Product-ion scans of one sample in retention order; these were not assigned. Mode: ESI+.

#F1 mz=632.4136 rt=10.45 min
mass=611.106, height=2; mass=610.758, height=13; mass=610.422, height=29; mass=610.087, height=74; mass=609.753, height=100; mass=609.418, height=96; mass=609.341, height=3; mass=609.085, height=5; mass=608.745, height=12; mass=362.929, height=5;
mass=226.953, height=52; mass=216.922, height=3; mass=158.966, height=17; mass=90.978, height=10

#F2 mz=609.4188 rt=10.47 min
mass=609.753, height=100; mass=609.418, height=89; mass=609.081, height=5; mass=608.747, height=5

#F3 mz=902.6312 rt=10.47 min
mass=902.632, height=100; mass=737.517, height=1; mass=679.462, height=1; mass=621.423, height=1; mass=563.378, height=1; mass=505.340, height=1; mass=447.297, height=1; mass=226.956, height=1; mass=175.134, height=1

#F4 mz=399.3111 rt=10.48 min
mass=399.311, height=100; mass=397.463, height=7; mass=397.295, height=3; mass=396.457, height=10; mass=265.968, height=3; mass=129.989, height=8; mass=86.000, height=3

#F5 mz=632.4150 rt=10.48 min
mass=629.434, height=3; mass=629.104, height=2; mass=610.757, height=9; mass=610.422, height=27; mass=610.086, height=59; mass=609.978, height=2; mass=609.753, height=100; mass=609.419, height=84; mass=609.085, height=4; mass=608.748, height=4;
mass=362.928, height=2; mass=226.953, height=25; mass=158.966, height=10; mass=90.979, height=3

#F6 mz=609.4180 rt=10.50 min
mass=609.752, height=100; mass=609.609, height=1; mass=609.418, height=89; mass=609.081, height=3; mass=608.747, height=3

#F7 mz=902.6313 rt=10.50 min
mass=902.631, height=100; mass=795.549, height=1; mass=737.498, height=1; mass=679.465, height=1; mass=621.423, height=1; mass=563.381, height=1; mass=505.338, height=1; mass=447.295, height=1; mass=226.952, height=1; mass=186.126, height=1;
mass=117.092, height=1

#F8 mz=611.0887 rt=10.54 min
mass=611.088, height=1; mass=609.418, height=100; mass=609.080, height=2; mass=608.746, height=2

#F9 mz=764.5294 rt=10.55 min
mass=764.534, height=98; mass=762.008, height=2; mass=746.521, height=3; mass=746.189, height=11; mass=745.853, height=33; mass=745.520, height=59; mass=745.397, height=2; mass=745.186, height=100; mass=744.853, height=84; mass=744.757, height=2;
mass=728.011, height=2; mass=226.954, height=10; mass=216.924, height=3; mass=158.967, height=3

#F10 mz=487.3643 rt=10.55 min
mass=487.363, height=100; mass=485.354, height=10; mass=226.954, height=10; mass=216.926, height=8; mass=158.965, height=13; mass=90.978, height=8

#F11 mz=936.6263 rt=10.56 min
mass=934.971, height=2; mass=933.672, height=2; mass=933.155, height=5; mass=932.660, height=5; mass=905.143, height=2; mass=904.634, height=7; mass=904.134, height=23; mass=903.634, height=49; mass=903.134, height=100; mass=902.998, height=2;
mass=902.931, height=2; mass=902.630, height=95; mass=226.952, height=4; mass=216.929, height=1

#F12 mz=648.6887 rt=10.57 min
mass=648.694, height=21; mass=646.953, height=2; mass=646.453, height=4; mass=646.381, height=1; mass=645.461, height=4; mass=629.442, height=3; mass=629.108, height=4; mass=628.762, height=8; mass=609.754, height=2; mass=339.115, height=2;
mass=338.111, height=11; mass=337.108, height=100; mass=226.953, height=4; mass=158.967, height=4

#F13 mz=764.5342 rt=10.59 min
mass=764.534, height=100; mass=763.020, height=2; mass=762.510, height=2; mass=746.525, height=3; mass=746.189, height=5; mass=745.853, height=18; mass=745.522, height=37; mass=745.187, height=69; mass=744.853, height=57; mass=554.374, height=2;
mass=467.312, height=2; mass=380.250, height=2; mass=226.955, height=7; mass=216.924, height=2

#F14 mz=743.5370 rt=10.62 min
mass=740.498, height=100; mass=740.249, height=68; mass=740.178, height=40; mass=739.994, height=33; mass=737.509, height=44; mass=554.376, height=33; mass=525.357, height=71; mass=496.335, height=51; mass=467.318, height=46; mass=438.292, height=47;
mass=409.272, height=39; mass=380.245, height=37; mass=265.965, height=49; mass=226.953, height=74

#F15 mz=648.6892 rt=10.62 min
mass=648.692, height=25; mass=646.961, height=2; mass=646.458, height=2; mass=645.464, height=2; mass=630.096, height=2; mass=629.773, height=5; mass=629.435, height=16; mass=629.101, height=34; mass=628.766, height=37; mass=628.430, height=5;
mass=628.093, height=5; mass=338.110, height=13; mass=337.107, height=100; mass=226.954, height=6

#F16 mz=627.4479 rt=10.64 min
mass=625.506, height=46; mass=625.447, height=32; mass=624.040, height=40; mass=610.090, height=26; mass=609.754, height=47; mass=609.422, height=100; mass=563.379, height=29; mass=505.336, height=28; mass=447.294, height=29; mass=389.252, height=28;
mass=317.175, height=34; mass=226.953, height=99; mass=216.923, height=46; mass=158.965, height=59

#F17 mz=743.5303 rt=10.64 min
mass=741.491, height=28; mass=740.748, height=50; mass=740.502, height=87; mass=740.248, height=100; mass=739.997, height=29; mass=707.237, height=33; mass=525.353, height=49; mass=505.342, height=33; mass=496.336, height=38; mass=467.813, height=30;
mass=467.310, height=35; mass=351.230, height=33; mass=265.964, height=67; mass=226.954, height=66

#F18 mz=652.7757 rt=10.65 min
mass=652.769, height=9; mass=649.445, height=5; mass=649.188, height=3; mass=630.102, height=5; mass=629.770, height=12; mass=629.437, height=27; mass=629.102, height=57; mass=628.767, height=59; mass=628.429, height=9; mass=628.095, height=7;
mass=339.113, height=3; mass=338.110, height=14; mass=337.107, height=100; mass=226.954, height=7

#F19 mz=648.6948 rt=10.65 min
mass=648.694, height=24; mass=645.479, height=3; mass=630.439, height=3; mass=630.107, height=5; mass=629.769, height=13; mass=629.437, height=38; mass=629.100, height=80; mass=628.766, height=90; mass=628.428, height=10; mass=628.099, height=6;
mass=338.111, height=12; mass=337.107, height=100; mass=226.953, height=7; mass=158.965, height=3

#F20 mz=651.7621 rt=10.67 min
mass=649.195, height=10; mass=648.944, height=14; mass=648.694, height=27; mass=648.442, height=16; mass=630.104, height=15; mass=629.771, height=31; mass=629.434, height=62; mass=629.100, height=100; mass=628.765, height=93; mass=628.430, height=11;
mass=628.092, height=10; mass=338.111, height=20; mass=337.108, height=96; mass=226.953, height=8

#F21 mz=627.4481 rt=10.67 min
mass=624.039, height=38; mass=621.421, height=65; mass=609.757, height=38; mass=563.384, height=62; mass=467.315, height=54; mass=447.298, height=59; mass=438.290, height=54; mass=429.284, height=38; mass=409.773, height=41; mass=409.269, height=56;
mass=389.256, height=60; mass=317.173, height=53; mass=226.953, height=100; mass=216.924, height=56

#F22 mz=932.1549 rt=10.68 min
mass=932.154, height=100; mass=930.645, height=7; mass=903.641, height=1; mass=903.129, height=1; mass=902.634, height=1; mass=680.471, height=1; mass=679.457, height=1; mass=621.418, height=1; mass=226.954, height=2; mass=216.925, height=1;
mass=186.125, height=1; mass=158.965, height=1

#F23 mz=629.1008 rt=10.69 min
mass=629.100, height=100; mass=447.294, height=1

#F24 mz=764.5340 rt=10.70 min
mass=764.534, height=100; mass=746.190, height=1; mass=745.851, height=3; mass=745.519, height=6; mass=745.187, height=10; mass=744.852, height=9; mass=679.468, height=1; mass=525.354, height=1; mass=496.338, height=1; mass=467.313, height=1;
mass=438.293, height=1; mass=409.273, height=1; mass=226.953, height=3; mass=216.924, height=1

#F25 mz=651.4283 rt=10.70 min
mass=649.192, height=5; mass=648.942, height=9; mass=648.695, height=11; mass=648.440, height=9; mass=630.104, height=7; mass=629.770, height=29; mass=629.435, height=59; mass=629.101, height=100; mass=628.765, height=80; mass=628.423, height=3;
mass=628.096, height=4; mass=338.110, height=9; mass=337.108, height=41; mass=226.954, height=4

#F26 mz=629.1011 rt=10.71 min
mass=629.101, height=100; mass=447.295, height=1

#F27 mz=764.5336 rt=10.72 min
mass=764.533, height=100; mass=746.187, height=1; mass=745.859, height=2; mass=745.519, height=6; mass=745.186, height=7; mass=744.852, height=6; mass=744.000, height=1; mass=679.459, height=1; mass=554.373, height=1; mass=496.327, height=1;
mass=467.315, height=1; mass=438.295, height=1; mass=409.268, height=1; mass=226.955, height=2

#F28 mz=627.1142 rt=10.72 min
mass=624.038, height=45; mass=622.426, height=47; mass=621.422, height=91; mass=563.380, height=81; mass=525.357, height=50; mass=505.336, height=99; mass=467.311, height=53; mass=447.297, height=100; mass=438.291, height=86; mass=409.272, height=82;
mass=389.253, height=68; mass=380.250, height=57; mass=226.954, height=96; mass=216.926, height=68

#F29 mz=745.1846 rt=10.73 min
mass=745.186, height=100; mass=743.681, height=1; mass=743.501, height=3; mass=737.520, height=1; mass=729.259, height=1; mass=728.993, height=1; mass=629.101, height=1; mass=628.764, height=1; mass=525.355, height=1; mass=496.336, height=1;
mass=467.813, height=1; mass=265.963, height=2; mass=226.952, height=3; mass=158.965, height=1

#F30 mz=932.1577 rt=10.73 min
mass=932.155, height=100; mass=930.648, height=3; mass=679.465, height=1; mass=621.425, height=1; mass=563.382, height=1; mass=505.343, height=1; mass=226.953, height=1; mass=175.133, height=1

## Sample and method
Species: Homo sapiens
Mass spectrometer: impact
Sample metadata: extract: methanol-water (1:1); material: feces; clinical group: healthy; method: C18 reverse phase, positive ESI, Bruker Maxis Impact
Dataset: SEED Grants - - Fecal
Repository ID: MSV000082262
